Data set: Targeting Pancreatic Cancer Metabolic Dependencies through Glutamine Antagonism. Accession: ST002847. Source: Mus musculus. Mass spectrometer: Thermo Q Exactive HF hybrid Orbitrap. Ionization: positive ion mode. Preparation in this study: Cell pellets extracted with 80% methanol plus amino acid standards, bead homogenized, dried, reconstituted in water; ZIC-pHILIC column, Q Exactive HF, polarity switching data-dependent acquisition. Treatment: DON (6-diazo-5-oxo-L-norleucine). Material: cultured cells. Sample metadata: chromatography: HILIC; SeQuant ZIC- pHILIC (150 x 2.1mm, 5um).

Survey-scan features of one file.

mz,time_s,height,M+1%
212.1491,1694,5.9e4,-
121.8855,1698,3.6e4,-
103.9558,1701,7.9e4,-
212.1492,1701,6.2e4,11
710.0750,1702,3.3e4,-
709.9331,1703,3.3e4,-
121.8859,1708,3.6e4,-
212.1494,1713,6.0e4,-
121.8878,1716,3.5e4,-
103.9558,1717,8.2e4,-
212.1518,1717,8.0e4,-
212.0386,1720,9.4e4,-
212.1497,1724,8.2e4,-
121.8847,1729,3.7e4,-
252.0481,1731,4.6e4,-
121.8827,1733,3.2e4,-
212.0402,1736,7.7e4,-
212.1512,1737,8.3e4,-
121.8848,1737,3.5e4,-
197.0169,1740,3.2e4,-
212.1520,1743,6.8e4,-
212.0383,1744,8.2e4,-
212.1501,1747,8.6e4,-
212.1510,1753,8.9e4,-
212.0396,1757,8.9e4,-
121.8830,1766,3.9e4,-
212.0400,1769,7.1e4,-
103.9558,1771,7.2e4,-
121.8828,1775,3.5e4,-
121.8801,1782,3.8e4,-
212.1484,1783,3.2e4,-
212.1506,1787,8.4e4,-
121.8804,1791,3.7e4,-
103.9558,1795,7.2e4,-
212.0385,1797,9.7e4,-
